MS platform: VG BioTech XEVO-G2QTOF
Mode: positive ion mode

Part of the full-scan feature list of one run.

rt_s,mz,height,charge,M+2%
171,1415.359,3.2e2,-,-
171,499.130,4.8e2,-,-
171,747.153,7.0e2,-,-
171,712.205,3.6e2,-,-
171,762.093,2.9e2,-,-
172,487.134,4.1e2,-,-
172,736.659,3.6e2,-,-
172,803.142,3.1e2,-,-
172,723.173,3.1e2,-,-
172,487.126,6.2e2,1,-
172,337.089,4.7e2,1,-
172,726.212,4.0e2,-,-
172,402.568,3.3e2,-,-
172,1417.381,7.6e2,-,-
172,724.207,4.2e2,-,-
172,469.111,4.1e2,1,-
172,711.181,5.1e2,-,-
172,177.053,4.4e2,-,-
172,344.108,4.1e2,-,-
172,224.128,3.0e2,-,-
172,735.151,2.9e2,-,-
172,747.142,7.0e2,-,-
172,517.147,6.2e2,-,-
172,158.004,3.8e2,-,-
172,516.121,7.3e2,-,-
172,737.161,3.2e2,-,-
172,341.063,2.9e2,-,-
172,487.116,6.3e2,-,-
172,726.230,4.9e2,-,-
172,499.130,4.6e2,-,-
173,706.169,4.9e2,-,-
173,1417.365,6.4e2,-,-
173,243.142,4.0e2,-,-
173,735.643,3.3e2,-,-
173,721.164,3.1e2,-,-
173,177.054,5.3e2,-,-
173,516.131,4.5e2,-,-
173,736.651,3.6e2,-,-
173,188.070,2.9e2,-,-
173,1418.399,5.6e2,1,-
173,142.085,5.3e2,-,-
174,693.200,7.2e2,-,-
174,516.119,5.5e2,-,-
174,174.093,3.6e2,-,-
174,130.965,4.4e2,-,-
174,723.181,4.0e2,-,-
174,190.086,7.2e2,-,-
174,1417.404,3.4e2,1,-
174,182.986,3.3e2,-,-
174,202.951,2.9e2,-,-
174,177.054,4.6e2,-,-
174,594.253,3.6e2,-,-
175,531.113,3.4e2,-,-
175,130.067,3.2e2,-,-
175,487.128,5.2e2,-,-
175,711.193,4.7e2,-,-
175,447.115,6.0e2,-,-
175,726.234,3.2e2,-,-
175,705.174,5.9e2,-,-
176,747.154,4.3e2,-,-
176,466.106,7.3e2,-,-
176,110.020,4.4e2,-,-
176,692.199,5.4e2,-,-
176,774.212,4.9e2,-,-
176,630.165,3.1e2,-,-
176,169.084,3.2e2,-,-
176,355.094,5.4e2,-,-
176,165.091,3.2e2,-,-
176,774.221,5.9e2,-,-
177,773.195,5.7e2,-,-
177,466.100,3.5e2,-,-
177,517.129,5.9e2,1,-
177,726.221,2.9e2,-,-
177,209.043,3.2e2,-,-
177,354.087,2.9e2,-,-
178,396.126,3.1e2,-,-
178,139.038,3.5e2,-,-
178,165.089,2.9e2,-,-
178,515.127,4.9e2,-,-
178,128.950,3.8e2,-,-
178,135.043,3.6e2,-,-
178,181.048,7.2e2,-,-
178,327.108,4.5e2,1,-
178,157.048,3.5e2,-,-
178,337.091,6.0e2,-,-
179,388.166,3.9e2,-,-
179,691.172,6.6e2,-,-
179,393.054,3.9e2,-,-
179,319.079,3.3e2,-,-
179,705.172,3.0e2,-,-
179,370.087,3.1e2,-,-
179,356.104,3.8e2,-,-
179,341.138,3.1e2,-,-
179,595.163,5.8e2,-,-
179,179.032,4.0e2,-,-
179,629.158,3.1e2,-,-
179,387.160,7.2e2,1,-
180,169.976,3.4e2,-,-
180,707.184,5.9e2,-,-
180,202.949,3.0e2,-,-
180,613.172,4.2e2,1,-
180,158.002,5.9e2,-,-
181,130.962,4.2e2,-,-
181,111.021,4.0e2,-,-
181,517.130,3.2e2,-,-
181,347.128,3.8e2,-,-
181,110.019,4.8e2,-,-
181,691.171,3.3e2,-,-
181,130.965,5.0e2,-,-
181,517.141,4.2e2,-,-
182,707.189,4.0e2,-,-
182,261.124,3.4e2,-,-
182,130.158,3.8e2,-,-
182,169.975,3.1e2,-,-
182,347.124,3.1e2,-,-
182,128.950,3.6e2,-,-
183,130.968,3.3e2,-,-
183,149.074,7.2e2,-,-
183,691.183,4.3e2,-,-
183,354.094,7.0e2,-,-
183,238.054,3.2e2,-,-
183,158.004,3.6e2,-,-
183,762.111,5.2e2,-,-
183,149.069,3.6e2,-,-
183,1116.213,6.5e2,-,-
183,764.117,3.2e2,-,-
183,270.001,3.0e2,-,-
183,561.110,7.3e2,-,-
183,558.604,3.0e2,-,-
183,145.064,3.0e2,-,-
184,558.111,5.4e2,-,-
184,737.157,3.2e2,-,-
184,1116.192,6.6e2,-,-
184,736.176,2.9e2,-,-
184,377.081,4.0e2,-,-
184,1118.208,3.6e2,-,-
184,561.614,3.5e2,-,-
184,358.112,3.5e2,-,-
184,1087.241,4.8e2,-,-
184,377.087,3.9e2,-,-
184,762.123,3.5e2,-,-
184,707.189,7.3e2,1,63
184,173.132,3.7e2,-,-
184,913.203,7.0e2,-,-
184,551.124,6.5e2,-,-
184,395.053,5.9e2,-,-
184,515.121,5.4e2,1,-
184,135.043,5.0e2,-,-
185,764.115,3.3e2,-,-
185,728.669,4.8e2,-,-
185,191.143,4.6e2,-,-
185,515.127,4.6e2,1,-
185,338.095,4.0e2,-,-
185,912.192,3.3e2,-,-
185,551.633,3.3e2,-,-
185,558.604,4.3e2,-,-
185,1118.191,3.5e2,-,-
185,499.125,3.4e2,-,-
185,543.636,8.0e2,-,-
185,913.705,5.2e2,2,-
185,515.113,5.9e2,1,-
185,913.222,3.6e2,2,-
185,395.060,5.7e2,-,-
186,157.050,3.4e2,-,-
186,1117.207,7.8e2,-,-
186,762.114,4.1e2,-,-
186,551.126,6.3e2,-,-
186,728.675,4.2e2,2,-
186,763.120,7.4e2,-,-
186,515.119,4.1e2,-,-
186,1087.249,3.3e2,-,-
186,551.620,3.1e2,-,-
186,1116.209,8.0e2,-,-
186,395.067,3.3e2,1,-
186,401.168,6.0e2,-,-
186,731.174,4.6e2,-,-
186,578.261,4.4e2,-,-
186,728.176,4.7e2,1,-
186,1118.206,3.5e2,-,-
186,544.134,5.5e2,-,-
186,707.196,4.3e2,-,-
186,401.154,3.3e2,-,-
186,558.108,4.2e2,-,-
187,1117.225,5.4e2,-,-
187,139.037,3.1e2,-,-
187,1116.193,5.7e2,-,-
187,762.102,5.1e2,-,-
187,728.165,4.4e2,-,-
187,601.076,3.2e2,-,-
187,270.005,4.2e2,-,-
187,378.215,5.0e2,-,-
187,148.059,3.0e2,-,-
187,454.019,3.9e2,-,-
187,544.144,3.8e2,-,-
187,561.103,3.6e2,-,-
187,737.152,3.5e2,-,-
187,153.091,5.2e2,-,-
187,747.150,3.1e2,-,-
187,171.101,7.0e2,-,-
187,378.209,5.3e2,1,-
